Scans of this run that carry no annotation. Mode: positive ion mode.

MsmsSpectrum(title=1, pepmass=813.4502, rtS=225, ms2=[(132.9851,3),(203.0195,2),(235.1223,2),(243.1511,5),(250.1568,3),(291.0901,3),(321.1903,3),(333.2051,3),(342.1404,3),(386.2215,2),(393.2203,2),(407.2270,3),(431.1767,3),(449.2603,2),(465.2516,4),(481.0986,3),(535.8862,3),(562.3676,3),(566.0740,2),(647.0665,3),(656.9280,2),(659.0419,3),(697.6783,4),(724.1066,3),(749.3015,3),(755.6608,2),(810.2960,3),(813.4429,100)])

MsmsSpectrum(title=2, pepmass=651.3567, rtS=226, ms2=[(179.0617,3),(198.1183,4),(205.1267,4),(238.9644,5),(252.9866,4),(255.0845,3),(263.0982,4),(277.1882,4),(291.1693,4),(296.9073,4),(304.9864,7),(335.0186,4),(346.7790,5),(352.0980,5),(377.0948,5),(405.1851,4),(435.1491,4),(463.1923,3),(465.7961,4),(475.4744,4),(478.0335,4),(519.3040,5),(572.1535,4),(606.5003,3),(617.1288,4),(648.3747,5),(649.3415,14),(651.3613,100)])

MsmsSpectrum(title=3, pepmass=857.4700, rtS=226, ms2=[(186.0826,7),(215.1270,5),(222.0474,6),(235.1269,5),(304.0592,6),(317.0623,7),(330.1239,5),(401.1049,5),(413.9757,6),(425.0951,6),(425.2072,6),(442.8748,5),(453.1912,7),(477.5292,5),(490.5448,6),(506.5840,5),(567.4971,7),(583.3172,5),(612.1982,7),(625.4085,5),(702.6931,7),(753.2993,5),(766.2656,6),(775.2268,5),(792.9413,5),(853.5089,5),(854.5303,6),(857.4743,100)])

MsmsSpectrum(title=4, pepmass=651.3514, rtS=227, ms2=[(99.0442,3),(135.1202,3),(167.0714,3),(198.0954,4),(209.1489,3),(221.0302,3),(287.7136,3),(300.0365,4),(305.1789,4),(377.1925,4),(393.7464,4),(399.2818,3),(429.0015,4),(440.4548,4),(498.5821,4),(516.5344,3),(518.6605,4),(544.8225,4),(548.7114,4),(569.7967,3),(571.1538,4),(603.0648,5),(618.0999,4),(648.3199,5),(648.3630,4),(649.2897,5),(649.3621,7),(651.3596,100)])

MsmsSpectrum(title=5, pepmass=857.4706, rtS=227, ms2=[(137.0581,5),(140.0602,3),(172.9371,3),(219.0604,4),(241.9127,4),(379.1975,4),(404.1591,4),(440.9192,3),(452.9241,3),(459.0488,6),(468.0034,4),(469.2462,3),(477.2581,5),(497.0379,3),(533.5731,4),(545.1483,4),(554.1536,4),(565.7485,6),(582.4657,4),(609.0519,4),(641.9890,4),(724.1343,3),(731.0010,6),(741.7817,3),(816.1517,4),(853.5604,4),(855.3826,5),(857.4736,100)])

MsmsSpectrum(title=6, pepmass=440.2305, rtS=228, ms2=[(101.0580,12),(133.0804,7),(147.0814,8),(165.0901,7),(187.1158,8),(189.1155,13),(189.9926,7),(212.1420,9),(215.1383,9),(216.1084,8),(222.0880,7),(224.1073,10),(226.9671,7),(275.1931,11),(287.9939,7),(288.1759,8),(302.0003,8),(313.1165,7),(322.0760,7),(356.1529,8),(404.2037,7),(408.1466,7),(412.1489,10),(437.2908,16),(437.7271,12),(438.2583,24),(438.2799,20),(440.2330,100)])

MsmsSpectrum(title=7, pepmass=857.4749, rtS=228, ms2=[(206.9436,8),(237.1077,7),(319.1100,7),(366.1807,9),(373.0539,7),(392.1137,8),(395.1143,10),(417.0633,7),(424.0500,7),(428.4713,7),(436.1372,7),(442.1821,7),(445.5423,12),(445.7014,7),(452.8015,7),(468.9506,10),(511.9977,8),(550.7626,9),(553.1495,7),(568.9718,9),(571.2794,7),(596.5331,7),(630.1450,10),(697.6452,7),(739.2900,7),(748.5796,10),(804.2152,10),(857.4753,100)])

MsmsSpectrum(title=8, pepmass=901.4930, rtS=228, ms2=[(161.0557,5),(217.0601,6),(256.0948,6),(273.1157,5),(284.9621,5),(352.9894,5),(371.1446,6),(395.1813,7),(415.5068,5),(415.9477,6),(427.0794,5),(429.0474,5),(444.1939,5),(459.1258,5),(482.0518,5),(502.1033,5),(518.0341,7),(550.1705,5),(551.2719,5),(552.5646,5),(567.2953,6),(588.9304,5),(605.5939,6),(673.6113,5),(739.3725,6),(857.0891,6),(898.4740,6),(901.4972,100)])

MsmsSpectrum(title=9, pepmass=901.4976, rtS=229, ms2=[(135.0897,3),(167.0321,3),(201.0596,3),(224.1045,3),(259.1556,3),(279.1237,3),(285.0947,3),(291.0191,3),(371.0607,3),(388.0172,3),(409.1849,4),(430.1810,3),(437.0725,3),(527.1466,3),(559.6841,3),(625.7988,3),(633.9976,3),(637.8141,3),(650.1190,3),(662.0703,3),(675.1474,3),(753.0070,3),(768.0449,3),(781.0224,3),(783.1732,3),(872.0416,3),(881.3672,3),(901.4981,100)])

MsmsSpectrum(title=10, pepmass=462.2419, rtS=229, ms2=[(83.0852,9),(121.0732,9),(133.1031,8),(159.0155,9),(182.0889,9),(195.1044,8),(208.0589,8),(209.1171,9),(210.1187,8),(215.1279,21),(241.0759,11),(253.1096,7),(263.0629,7),(267.0143,7),(273.0695,8),(316.2042,8),(327.1489,15),(359.2076,8),(360.2238,7),(375.3895,7),(395.2198,7),(416.1950,8),(442.2446,17),(459.2531,25),(459.7396,18),(460.2146,8),(460.2652,9),(462.2428,100)])

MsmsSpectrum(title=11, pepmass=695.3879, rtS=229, ms2=[(97.0982,7),(211.0176,5),(275.0419,5),(277.0729,5),(283.9874,7),(295.0864,6),(307.0123,5),(317.0193,6),(368.2236,5),(371.0594,5),(376.9479,7),(383.0616,9),(386.6750,8),(397.9870,7),(408.1177,5),(432.2753,5),(448.8160,6),(477.1605,8),(481.7639,7),(525.6584,5),(580.7308,6),(604.0729,5),(618.1265,5),(625.3190,7),(627.1522,7),(635.0784,6),(693.3885,5),(695.3820,100)])

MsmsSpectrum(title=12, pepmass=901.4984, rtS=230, ms2=[(183.0670,6),(255.0176,7),(263.0792,6),(320.8802,7),(359.1234,8),(410.1076,6),(413.1871,6),(438.0396,6),(455.0337,9),(457.9449,8),(462.9047,8),(463.3755,8),(465.1429,7),(502.0377,13),(541.4954,8),(565.1979,7),(592.1608,8),(603.1655,6),(635.9768,6),(663.9698,7),(735.6193,6),(790.3078,8),(868.3990,6),(890.9930,6),(897.5350,9),(898.4344,12),(898.5317,6),(901.5002,100)])

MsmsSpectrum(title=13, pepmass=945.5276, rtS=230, ms2=[(154.0538,8),(180.0813,6),(263.1935,7),(268.9821,8),(277.1236,8),(279.0963,7),(288.1541,9),(326.1241,8),(331.1228,10),(376.8961,7),(387.1169,8),(394.8394,7),(402.0271,12),(486.0244,11),(562.9591,7),(583.1273,7),(603.1597,10),(615.2269,6),(629.0144,9),(634.3141,8),(642.4260,7),(644.0076,9),(655.0645,7),(727.3748,7),(733.2060,7),(789.4728,7),(900.3087,8),(945.5229,100)])

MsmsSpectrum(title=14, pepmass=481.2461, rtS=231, ms2=[(109.0630,26),(131.0618,20),(145.0884,19),(149.0692,39),(161.1000,33),(179.1075,25),(188.1046,29),(196.0871,21),(209.1233,22),(215.1266,76),(231.0977,19),(255.1219,20),(270.1286,19),(273.0325,23),(277.0958,22),(289.1607,20),(302.1005,19),(307.1125,25),(352.1116,21),(396.2137,20),(398.2143,26),(420.0402,22),(423.2187,24),(438.0984,26),(472.7043,21),(473.2268,21),(479.2600,53),(481.2505,100)])

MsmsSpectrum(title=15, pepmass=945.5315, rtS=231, ms2=[(191.0694,6),(215.1061,5),(301.1060,6),(313.1279,10),(315.1378,6),(317.1250,5),(321.1647,5),(332.0232,6),(343.1132,8),(467.1172,6),(487.3280,8),(540.0001,5),(584.2631,5),(591.0509,5),(622.0265,6),(643.1563,6),(661.0630,6),(686.8058,5),(687.5519,5),(688.1319,7),(698.7736,6),(749.3704,5),(760.9514,5),(787.9910,7),(850.0726,8),(881.0988,5),(910.5030,5),(945.5239,100)])

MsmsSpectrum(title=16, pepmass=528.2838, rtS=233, ms2=[(126.0637,6),(189.0454,7),(202.1139,7),(243.0926,7),(243.1424,6),(283.0552,8),(303.1000,6),(309.0352,7),(318.0578,6),(331.1583,7),(338.8518,7),(365.9982,7),(404.1766,7),(432.2003,7),(441.1209,6),(456.1369,7),(458.9628,7),(471.2598,7),(505.7963,7),(508.2855,14),(508.7911,11),(511.2582,7),(517.8020,7),(520.2747,8),(525.2674,18),(525.7682,15),(526.2722,7),(528.2824,100)])

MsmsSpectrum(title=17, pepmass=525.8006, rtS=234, ms2=[(89.0576,59),(209.1257,47),(215.1262,79),(216.1374,45),(218.1015,45),(233.1137,45),(241.1361,57),(247.0229,50),(263.1290,67),(266.0162,65),(270.0556,60),(277.1015,47),(301.0599,55),(307.1750,55),(331.0943,53),(357.0306,60),(362.2824,50),(381.1960,53),(388.2251,48),(399.2371,52),(431.2695,47),(453.7632,50),(464.2614,81),(480.3219,57),(508.2933,100),(523.3134,50),(523.8032,55),(524.2856,69)])

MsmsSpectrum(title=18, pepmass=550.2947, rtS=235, ms2=[(123.0241,6),(127.0738,6),(149.9751,7),(201.1436,10),(202.0827,9),(203.0582,6),(215.1269,7),(216.0866,7),(277.0858,6),(301.1434,6),(322.0882,7),(363.0048,9),(367.2114,7),(377.1890,7),(388.0836,8),(418.9099,7),(421.1302,8),(466.2798,6),(517.2704,6),(530.3441,7),(539.3064,7),(547.2977,21),(547.8232,9),(547.8659,9),(548.2324,7),(548.2866,10),(548.3340,9),(550.2980,100)])

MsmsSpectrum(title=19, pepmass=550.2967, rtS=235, ms2=[(133.0830,3),(149.0012,2),(215.1294,8),(259.1155,2),(259.1545,3),(284.1750,2),(291.1666,2),(298.1550,2),(403.1634,3),(453.7914,2),(462.2410,2),(477.9524,2),(509.2318,2),(527.0155,3),(530.3100,4),(530.7985,7),(534.2829,3),(535.3129,2),(539.3312,4),(546.8571,2),(547.2943,6),(547.3469,4),(547.7784,5),(547.8112,4),(548.2702,2),(548.3257,6),(548.7836,3),(550.2983,100)])

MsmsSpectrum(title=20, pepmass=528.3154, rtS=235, ms2=[(121.0783,40),(124.9854,41),(127.0763,35),(133.0864,47),(171.0805,32),(174.9923,37),(183.1299,37),(189.1117,35),(215.1323,100),(215.1627,52),(225.1230,33),(229.1537,44),(303.1738,58),(325.0831,40),(332.8759,34),(363.6795,36),(365.1830,38),(371.2367,32),(377.1443,34),(402.1145,37),(444.0842,34),(446.2297,33),(473.0335,33),(493.2759,35),(498.0021,37),(504.7601,45),(518.2654,32),(525.7687,52)])

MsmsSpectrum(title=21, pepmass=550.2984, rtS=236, ms2=[(89.0580,7),(108.0631,4),(125.0956,3),(189.0749,3),(215.1244,20),(221.0593,3),(229.1634,3),(260.0351,3),(279.1634,4),(297.0716,4),(312.1891,3),(367.1848,3),(383.2586,3),(403.0325,4),(433.6761,3),(442.2608,4),(462.2424,4),(476.1451,4),(482.2642,4),(486.1175,3),(530.2846,6),(531.3039,4),(541.3175,3),(547.2951,18),(547.7866,5),(548.2882,6),(548.3859,5),(550.2958,100)])

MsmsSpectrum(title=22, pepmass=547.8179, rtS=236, ms2=[(87.0449,39),(89.0601,100),(133.0901,65),(169.0462,54),(188.0448,27),(215.1304,62),(236.9572,28),(290.9584,35),(324.0698,32),(351.1917,36),(377.1222,30),(385.8519,39),(387.0628,34),(391.1814,43),(454.7730,28),(472.6686,40),(475.2798,29),(475.7840,40),(481.1380,37),(494.0103,36),(499.0823,30),(530.3030,80),(530.3455,29),(531.3019,29),(541.9803,40),(544.8061,47),(545.0538,37),(545.2843,35)])

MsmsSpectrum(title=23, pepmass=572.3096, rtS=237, ms2=[(95.0450,3),(150.9986,3),(173.1353,3),(188.0987,3),(189.0901,3),(215.0950,3),(215.1257,6),(245.1478,3),(250.8917,3),(257.1432,3),(263.0912,3),(411.0550,3),(493.0078,3),(508.2859,4),(515.3376,4),(530.2598,3),(552.3089,6),(552.8315,5),(558.2538,3),(558.8080,3),(561.8287,4),(569.3005,9),(569.4302,4),(569.7142,3),(569.8137,9),(570.2924,3),(570.7966,4),(572.3119,100)])

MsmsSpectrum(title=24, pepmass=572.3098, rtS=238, ms2=[(89.0599,5),(99.0507,3),(111.0511,3),(133.0842,4),(145.0983,3),(177.1186,4),(215.1292,16),(224.1360,4),(235.0407,5),(237.1125,3),(279.1652,4),(368.1128,5),(368.1667,4),(371.1673,3),(382.1418,4),(391.2302,3),(414.3395,3),(416.0304,3),(456.1678,3),(494.9931,4),(537.2863,6),(552.3188,7),(552.8149,10),(553.3430,4),(569.3011,9),(569.7984,3),(570.3135,3),(572.3075,100)])

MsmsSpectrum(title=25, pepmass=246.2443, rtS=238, ms2=[(95.0869,6),(107.0846,7),(177.0004,5),(185.1831,6),(217.0388,5),(227.1411,7),(228.2153,5),(246.2414,100)])

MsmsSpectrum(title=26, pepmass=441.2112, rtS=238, ms2=[(87.0435,8),(99.0426,16),(131.0034,7),(143.9914,9),(164.0723,7),(170.0833,6),(203.0196,6),(245.0687,7),(286.1857,7),(287.1939,6),(297.0161,10),(299.1416,7),(316.1437,7),(322.0643,7),(329.0897,7),(345.2075,10),(364.0016,7),(393.1924,7),(394.1659,9),(404.2021,6),(405.2606,7),(422.1014,7),(430.5214,8),(430.9992,8),(438.9055,8),(439.1416,11),(439.3396,10),(441.2119,100)])

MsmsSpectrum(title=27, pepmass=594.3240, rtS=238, ms2=[(133.0869,5),(145.0854,4),(197.1242,4),(197.1620,3),(215.1279,8),(216.1299,10),(223.0909,5),(225.0400,4),(259.1472,4),(263.1214,4),(272.0596,4),(351.1773,4),(379.2180,6),(387.2123,4),(411.2214,4),(433.7535,4),(447.4632,4),(467.1422,3),(485.2429,5),(511.0529,4),(574.3336,7),(583.3455,8),(584.3237,4),(591.3145,18),(591.4282,5),(591.8224,6),(592.3162,5),(594.3238,100)])

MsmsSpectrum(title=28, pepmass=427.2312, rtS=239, ms2=[(143.1176,4),(147.1167,6),(171.1144,5),(211.1085,7),(223.1290,5),(233.0030,6),(233.0719,4),(234.9448,4),(237.0995,4),(251.0504,4),(259.9808,5),(261.1075,5),(271.2024,5),(294.1207,6),(338.9596,5),(339.1249,5),(382.9191,5),(386.1860,6),(393.1739,5),(393.2199,5),(393.2635,5),(406.2925,5),(409.2531,9),(411.2823,7),(424.9019,6),(425.0139,5),(425.2214,11),(427.2337,100)])

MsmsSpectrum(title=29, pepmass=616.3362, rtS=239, ms2=[(168.0055,14),(212.9192,12),(225.9264,14),(244.9274,16),(245.9346,26),(246.9256,20),(247.9344,32),(248.9112,15),(250.9205,15),(251.1412,13),(267.9400,22),(285.9532,33),(287.9486,15),(289.9427,18),(290.9263,32),(327.9590,14),(331.9513,26),(351.9643,14),(393.9675,23),(413.9828,14),(415.9747,17),(455.9942,16),(475.9981,22),(477.9861,35),(540.0063,35),(613.8625,13),(614.3102,14),(616.3347,100)])

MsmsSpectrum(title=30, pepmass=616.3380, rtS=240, ms2=[(133.0856,12),(204.9707,10),(215.1282,21),(226.9773,13),(243.9375,15),(245.9382,28),(246.9201,24),(247.9271,12),(248.9197,11),(267.9424,16),(269.9371,15),(270.9373,10),(287.9460,16),(303.1768,13),(331.9479,11),(332.9410,12),(351.9588,12),(373.9649,11),(393.9693,16),(455.9920,11),(477.9928,14),(540.0144,17),(558.0049,11),(571.0760,10),(596.3406,27),(613.3405,12),(613.8352,13),(616.3353,100)])
